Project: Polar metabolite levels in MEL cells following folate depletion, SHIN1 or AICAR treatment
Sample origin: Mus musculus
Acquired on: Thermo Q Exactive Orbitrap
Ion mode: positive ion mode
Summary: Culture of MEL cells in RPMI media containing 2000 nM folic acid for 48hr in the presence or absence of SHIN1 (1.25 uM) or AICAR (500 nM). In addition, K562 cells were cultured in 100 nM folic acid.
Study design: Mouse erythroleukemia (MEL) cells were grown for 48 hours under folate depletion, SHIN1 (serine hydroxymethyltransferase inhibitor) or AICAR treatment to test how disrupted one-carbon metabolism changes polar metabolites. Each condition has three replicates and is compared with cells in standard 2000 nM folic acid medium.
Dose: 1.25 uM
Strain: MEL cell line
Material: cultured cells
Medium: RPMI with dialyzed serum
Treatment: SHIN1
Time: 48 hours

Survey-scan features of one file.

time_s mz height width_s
112 312.253 2.2e5 7
112 295.227 2.0e5 6
113 704.580 1.5e6 42
113 84.619 9.0e5 36
113 570.356 8.6e5 17
113 716.435 5.0e5 14
113 356.352 4.8e5 19
113 287.149 4.3e5 7
113 171.138 4.3e5 7
113 84.732 4.2e5 7
113 288.253 3.3e5 12
113 394.353 3.3e5 7
113 464.314 3.1e5 12
113 313.274 2.8e5 6
113 350.305 2.5e5 4
113 253.180 2.2e5 4
113 363.290 1.9e5 10
114 294.206 2.7e5 12
115 331.002 8.1e5 9
115 446.255 6.6e5 8
115 601.335 5.8e5 17
115 432.238 4.4e5 10
115 545.344 4.3e5 16
115 177.055 4.1e5 7
115 504.261 4.1e5 10
115 335.279 3.9e5 12
115 704.552 3.8e5 7
115 249.206 3.6e5 6
115 834.530 3.4e5 6
115 371.048 2.7e5 4
115 344.207 2.4e5 4
115 334.311 2.4e5 13
115 350.327 2.2e5 4
115 334.186 2.1e5 7
115 289.293 2.0e5 4
115 498.310 1.9e5 6
115 311.186 1.9e5 6
115 548.372 1.8e5 14
115 424.214 1.6e6 10
115 340.132 3.2e5 13
115 512.986 2.6e5 9
116 568.340 9.7e5 19
116 675.543 5.6e5 26
116 305.247 4.5e5 12
116 818.570 2.6e5 7
116 483.969 2.3e5 4
116 288.180 2.3e5 9
116 294.152 2.2e5 6
116 423.275 2.0e5 14
116 466.137 5.8e5 7
116 482.132 2.4e5 7
118 288.290 1.0e6 14
118 431.208 9.8e5 12
118 546.356 7.4e5 19
118 423.180 7.3e5 17
118 584.357 7.1e5 17
118 183.078 6.9e5 6
118 550.388 6.2e5 20
118 211.169 5.9e5 16
118 438.298 5.6e5 16
118 606.371 5.1e5 17
118 466.330 4.7e5 16
118 239.128 4.4e5 10
118 316.321 4.0e5 12
118 509.380 3.8e5 17
118 387.182 3.6e5 13
118 749.529 3.5e5 7
118 348.202 3.0e5 4
118 274.165 2.9e5 4
118 474.291 2.6e5 4
118 536.372 2.5e5 16
118 399.748 2.4e5 4
118 445.289 2.4e5 9
118 502.293 2.0e5 12
118 292.202 1.9e5 4
118 318.191 1.9e5 10
118 328.011 1.9e5 12
118 284.222 1.0e6 10
118 280.103 3.5e5 7
118 320.170 3.4e5 7
119 544.340 1.2e6 16
119 192.139 8.2e5 10
119 163.076 6.0e5 10
119 540.331 5.9e5 12
119 599.320 5.8e5 10
119 255.159 5.5e5 7
119 672.409 5.4e5 16
119 628.383 5.1e5 9
119 191.164 4.6e5 7
119 449.349 4.3e5 18
119 123.080 4.0e5 13
119 481.313 3.9e5 10
119 756.589 3.6e5 7
119 326.108 3.5e5 7
119 421.260 3.5e5 12
119 328.321 3.5e5 7
119 280.176 3.2e5 6
119 764.599 3.1e5 7
119 762.530 3.0e5 7
119 357.236 2.6e5 9
119 518.820 2.6e5 4
119 335.222 2.3e5 4
119 465.286 2.1e5 13
119 448.234 2.0e5 9
119 398.242 1.9e5 3
119 400.255 1.9e5 4
120 508.377 1.5e6 19
120 189.040 1.4e6 7
120 217.107 1.3e6 9
120 73.029 1.2e6 9
120 219.123 1.1e6 7
120 214.180 8.8e5 14
120 87.044 8.2e5 9
120 236.149 8.1e5 7
120 648.380 7.7e5 14
120 82.956 7.6e5 10
120 692.407 7.2e5 9
120 510.393 7.1e5 19
120 454.293 7.0e5 13
120 583.325 6.4e5 16
120 480.345 6.2e5 14
120 650.396 5.4e5 13
120 694.421 5.2e5 16
120 193.159 5.1e5 9
120 703.546 5.0e5 42
120 729.592 4.6e5 14
120 200.165 4.6e5 7
120 736.433 3.7e5 9
120 439.153 3.3e5 12
120 364.124 3.2e5 6
120 511.360 3.0e5 9
120 401.225 3.0e5 12
120 84.732 2.9e5 10
120 272.222 2.8e5 7
120 378.324 2.7e5 7
120 467.301 2.6e5 10
120 542.323 2.4e5 13
120 439.301 2.1e5 4
120 331.114 2.0e5 6
120 256.227 2.0e5 6
120 373.133 1.9e5 7
121 520.339 1.2e6 16
121 256.045 4.4e5 7
122 251.185 1.1e6 7
122 480.309 9.4e5 17
122 105.055 9.3e5 7
122 259.022 8.5e5 7
122 608.386 7.3e5 9
122 330.337 5.9e5 17
122 377.234 5.2e5 7
122 508.341 4.3e5 17
122 606.872 4.2e5 14
122 169.086 4.2e5 13
122 652.412 4.1e5 10
122 272.186 4.1e5 9
122 422.110 4.0e5 14
122 424.183 3.6e5 12
122 320.147 2.7e5 10
122 254.212 2.7e5 9
122 517.331 2.6e5 13
122 260.149 2.5e5 4
122 401.262 2.3e5 13
122 464.284 1.9e5 10
122 341.098 1.8e5 3
122 264.072 3.7e5 6
123 225.087 1.4e6 12
123 197.056 9.9e5 9
123 163.133 9.7e5 9
123 604.355 9.1e5 13
123 324.093 5.9e5 6
123 149.060 3.2e5 6
123 261.072 3.2e5 7
123 270.207 2.8e5 6
123 298.056 2.7e5 7
123 488.307 2.6e5 13
123 330.191 2.1e5 7
124 337.155 6.9e5 10
125 160.043 1.3e6 9
125 560.328 9.9e5 10
125 220.133 9.1e5 9
125 463.184 8.3e5 9
125 564.360 7.8e5 10
125 482.325 7.5e5 15
125 798.635 6.7e5 40
125 749.619 6.3e5 58
125 518.321 4.6e5 17
125 575.356 4.1e5 12
125 498.284 3.2e5 13
125 540.833 3.1e5 7
125 339.171 2.4e5 7
125 371.327 2.2e5 6
125 310.201 2.0e5 10
125 465.259 2.0e5 10
125 331.340 2.0e5 13
125 275.076 2.6e5 6
125 305.038 2.5e5 7
126 227.066 1.4e6 7
126 476.307 1.3e6 8
126 812.672 1.1e6 58
126 216.196 1.0e6 9
126 319.144 8.8e5 13
126 510.356 7.8e5 16
126 754.573 6.3e5 33
126 171.149 6.1e5 12
126 751.546 5.9e5 19
126 776.642 5.2e5 56
126 282.279 5.2e5 19
126 251.076 5.2e5 10
126 355.165 4.5e5 9
126 112.039 4.0e5 9
126 357.181 3.8e5 7
126 269.077 3.7e5 7
126 310.113 3.7e5 19
126 355.225 3.6e5 10
126 83.067 3.5e5 16
126 402.103 3.4e5 13
126 253.045 3.3e5 3
126 453.136 3.3e5 10
126 125.000 3.1e5 6
126 225.196 2.9e5 9
126 840.645 2.8e5 7
126 324.165 2.8e5 9
126 290.160 2.8e5 7
126 451.125 2.7e5 13
126 241.082 2.5e5 7
126 421.110 2.3e5 7
126 344.098 2.1e5 16
126 255.061 2.1e5 3
126 278.160 2.0e5 4
127 487.304 8.6e5 15
127 531.330 7.0e5 16
127 472.276 6.4e5 9
127 320.098 4.7e5 20
127 436.109 4.2e5 7
128 432.281 1.6e6 8
128 190.071 1.4e6 16
128 116.034 1.4e6 6
128 721.593 1.1e6 55
128 181.170 1.1e6 13
128 702.543 1.1e6 62
128 182.045 8.9e5 10
128 172.133 8.4e5 16
128 516.302 8.0e5 9
128 217.082 7.4e5 17
128 242.175 6.9e5 9
128 154.050 6.9e5 13
128 146.118 6.6e5 6
128 254.065 6.3e5 7
128 816.642 5.8e5 55
128 216.050 5.7e5 7
128 246.061 5.3e5 10
128 193.082 5.1e5 6
128 787.666 4.5e5 6
128 280.139 4.2e5 6
128 452.278 4.2e5 10
128 388.088 3.7e5 6
128 627.535 3.3e5 7
128 442.120 3.3e5 10
128 213.099 3.2e5 9
128 302.305 3.2e5 30
128 322.077 3.1e5 4
128 674.512 2.9e5 9
128 311.198 2.9e5 10
128 263.113 2.8e5 7
128 274.274 2.5e5 4
128 328.233 2.4e5 4
128 361.125 2.1e5 14
128 471.309 2.1e5 7
128 371.228 2.0e5 9
128 443.277 7.8e5 14
128 343.115 4.6e5 10
129 300.290 1.6e6 17
129 237.061 1.5e6 7
129 268.103 8.8e5 9
129 731.607 7.5e5 68
129 303.123 6.3e5 6
129 338.160 5.9e5 7
129 206.103 5.1e5 10
129 330.082 5.0e5 20
129 440.278 4.9e5 9
129 272.259 4.4e5 13
129 177.040 4.3e5 6
129 198.185 4.1e5 7
129 301.285 3.2e5 12
129 316.285 2.6e5 12
129 347.109 2.4e5 10
129 271.081 2.3e5 3
129 394.135 2.3e5 4
129 294.082 1.0e6 7
129 336.129 1.0e6 7
129 343.296 5.8e5 10
129 341.085 2.0e5 7
131 290.087 1.5e6 20
131 198.040 1.2e6 12
131 452.121 9.0e5 14
131 266.173 6.3e5 7
131 331.108 5.2e5 7
131 428.249 5.2e5 7
131 340.124 4.5e5 9
131 258.134 4.4e5 7
131 275.016 3.9e5 4
131 298.274 3.7e5 15
131 512.335 3.6e5 10
131 432.311 3.5e5 12
131 450.322 3.0e5 12
131 316.103 2.9e5 10
131 298.113 2.9e5 9
131 282.118 2.8e5 7
131 513.086 2.2e5 7
131 468.116 2.1e5 12
131 408.114 4.4e5 9
131 534.127 3.4e5 10
132 148.061 1.6e6 9
132 491.104 1.6e6 7
132 169.097 1.5e6 7
132 171.077 9.5e5 9
132 193.144 8.1e5 7
132 240.050 7.3e5 9
132 110.024 6.0e5 7
132 285.108 5.5e5 12
132 221.170 5.5e5 10
132 266.223 5.1e5 10
132 517.100 4.8e5 6
132 461.349 4.6e5 17
132 168.029 4.3e5 10
132 122.097 4.1e5 6
132 327.202 3.7e5 7
132 296.134 3.5e5 6
132 301.293 3.1e5 14
132 384.223 2.9e5 7
132 431.102 2.6e5 6
132 312.072 2.6e5 9
132 385.124 2.4e5 6
132 314.181 2.4e5 3
132 253.082 2.3e5 6
132 363.093 2.1e5 7
132 354.140 2.0e5 4
132 366.103 2.0e5 7
132 508.131 1.4e6 7
132 383.129 2.0e5 4
133 197.092 1.5e6 9
133 256.082 1.4e6 7
133 264.071 1.3e6 6
133 219.064 1.2e6 6
133 135.102 9.7e5 6
133 304.103 9.1e5 9
133 138.055 8.1e5 6
133 167.045 7.6e5 6
133 212.165 6.9e5 7
133 151.050 4.8e5 6
133 313.103 4.2e5 9
133 276.144 4.2e5 7
133 200.092 4.2e5 7
133 390.104 2.5e5 10
133 397.146 2.4e5 6
133 291.119 2.3e5 9
133 255.062 2.1e5 6
133 313.176 2.0e5 4
134 274.033 9.8e5 9
134 285.061 5.9e5 6
134 365.083 3.6e5 6
135 156.066 1.7e6 9
135 229.082 1.6e6 9
135 114.055 1.5e6 9
135 102.055 1.5e6 12
135 283.175 1.4e6 5
135 161.045 1.3e6 7
135 493.129 1.1e6 6
135 144.066 1.1e6 9
135 132.066 1.0e6 9
135 785.652 1.0e6 69
135 333.129 8.5e5 5
135 142.123 8.4e5 9
135 70.029 8.1e5 6
135 226.071 7.8e5 10
135 430.098 7.5e5 7
135 301.103 7.0e5 7
135 339.140 6.5e5 5
135 291.071 6.0e5 5
135 286.054 5.9e5 7
135 255.098 5.5e5 10
135 334.113 5.5e5 16
135 270.061 5.4e5 16
135 146.045 5.4e5 9
135 306.118 5.2e5 7
135 197.056 4.6e5 14
135 305.135 4.3e5 6
135 310.249 3.7e5 6
135 116.071 3.6e5 13
135 260.113 3.5e5 21
135 380.119 3.5e5 6
135 299.087 3.4e5 29
135 283.043 3.2e5 6
135 205.082 3.2e5 6
135 338.109 3.2e5 6
135 314.087 2.9e5 10
135 326.108 2.9e5 4
135 268.045 2.9e5 10
135 360.093 2.8e5 6
135 374.109 2.7e5 6
